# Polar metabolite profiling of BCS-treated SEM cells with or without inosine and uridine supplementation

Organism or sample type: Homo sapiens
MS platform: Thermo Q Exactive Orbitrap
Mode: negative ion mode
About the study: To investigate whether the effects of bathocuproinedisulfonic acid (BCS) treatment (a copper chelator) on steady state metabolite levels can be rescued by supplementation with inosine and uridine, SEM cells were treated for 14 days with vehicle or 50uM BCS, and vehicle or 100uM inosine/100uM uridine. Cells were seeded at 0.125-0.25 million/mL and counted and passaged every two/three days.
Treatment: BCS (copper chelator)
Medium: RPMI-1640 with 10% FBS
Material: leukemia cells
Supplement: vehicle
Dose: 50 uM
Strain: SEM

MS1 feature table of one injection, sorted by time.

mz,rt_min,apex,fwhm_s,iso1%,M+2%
163.032,7.02,1.4e6,15,-,-
394.009,7.02,3.8e5,17,-,-
135.040,7.02,2.7e5,26,-,-
85.010,7.02,2.6e5,29,-,-
163.012,7.02,2.6e5,12,-,-
365.013,7.02,2.3e5,16,-,-
112.014,7.02,1.6e5,16,-,-
148.995,7.02,1.4e5,8,-,-
364.056,7.02,1.4e5,15,-,-
210.034,7.02,1.3e5,9,-,-
369.013,7.04,1.5e6,20,-,-
189.041,7.04,1.2e6,31,-,-
291.053,7.04,7.1e5,37,-,-
162.972,7.04,6.0e5,19,-,-
163.035,7.04,5.8e5,17,-,-
163.082,7.04,5.2e5,13,-,-
307.029,7.04,5.1e5,23,-,-
446.990,7.04,4.4e5,17,-,-
515.034,7.04,4.4e5,16,-,-
135.042,7.04,3.2e5,17,-,-
163.040,7.04,3.1e5,17,-,-
201.052,7.04,1.7e5,8,-,-
118.016,7.04,1.3e5,20,-,-
293.176,7.06,4.2e5,76,-,-
373.062,7.06,3.5e5,24,-,-
76.970,7.06,3.1e5,53,-,-
297.153,7.06,3.1e5,72,-,-
135.022,7.06,2.5e5,22,-,-
307.191,7.06,1.6e5,21,-,-
103.032,7.06,1.6e5,22,-,-
247.063,7.06,1.5e5,20,-,-
142.016,7.06,1.1e5,17,-,-
96.009,7.06,1.0e5,28,-,-
95.980,7.08,2.4e5,37,-,-
394.992,7.10,4.1e5,21,-,-
153.994,7.10,1.9e5,21,-,-
139.991,7.10,1.7e5,6,-,-
102.977,7.10,1.3e5,9,-,-
174.042,7.12,1.0e6,36,-,-
135.027,7.12,7.5e5,14,-,-
141.021,7.12,3.2e5,12,-,-
307.033,7.12,2.5e5,17,-,-
166.033,7.12,1.9e5,20,-,-
335.016,7.12,1.9e5,17,-,-
170.995,7.12,1.8e5,10,-,-
184.980,7.12,1.7e5,22,-,-
165.021,7.12,1.6e5,28,-,-
309.072,7.12,1.3e5,8,-,-
153.021,7.12,1.3e5,23,-,-
535.052,7.12,1.3e5,16,-,-
144.032,7.12,1.2e5,6,-,-
163.019,7.14,8.7e5,17,-,-
128.984,7.14,2.7e5,23,-,-
126.021,7.14,1.3e5,19,-,-
391.089,7.14,1.3e5,7,-,-
181.073,7.16,9.2e5,17,-,-
336.327,7.16,2.1e5,29,-,-
284.268,7.16,1.2e5,24,-,-
187.098,7.16,1.0e5,14,-,-
75.009,7.18,1.2e6,9,-,-
166.055,7.18,3.3e5,27,-,-
178.993,7.18,1.4e5,21,-,-
422.003,7.18,1.4e5,8,-,-
323.026,7.18,1.3e5,6,-,-
140.037,7.18,9.6e4,9,-,-
343.052,7.20,9.1e5,14,-,-
162.971,7.20,3.8e5,7,-,-
295.885,7.20,2.4e5,14,-,-
275.002,7.20,1.4e5,13,-,-
334.036,7.20,1.3e5,10,-,-
322.994,7.20,8.9e4,6,-,-
297.883,7.22,2.4e5,14,-,-
330.021,7.22,2.0e5,13,-,-
123.903,7.22,1.7e5,19,-,-
353.090,7.22,1.4e5,14,-,-
416.947,7.22,1.2e5,15,-,-
199.171,7.22,1.2e5,20,-,-
263.065,7.22,1.1e5,9,-,-
171.140,7.22,9.1e4,6,-,-
846.591,7.22,8.9e4,7,-,-
359.023,7.22,7.1e4,8,-,-
255.233,7.24,1.1e6,119,-,-
112.989,7.24,6.5e5,9,-,-
397.008,7.24,1.6e5,43,-,-
112.005,7.24,1.3e5,12,-,-
325.041,7.24,9.8e4,15,-,-
84.009,7.24,9.5e4,23,-,-
350.042,7.26,6.3e5,20,-,-
377.034,7.26,2.8e5,35,-,-
239.004,7.26,2.0e5,20,-,-
101.004,7.26,1.5e5,9,-,-
315.057,7.26,1.1e5,14,-,-
137.026,7.26,9.7e4,12,-,-
281.051,7.28,1.1e6,24,-,-
212.076,7.28,4.2e5,65,-,-
331.028,7.28,3.5e5,14,-,-
354.057,7.28,2.0e5,20,-,-
116.984,7.28,1.9e5,49,-,-
351.003,7.28,1.6e5,24,-,-
344.055,7.28,1.3e5,6,-,-
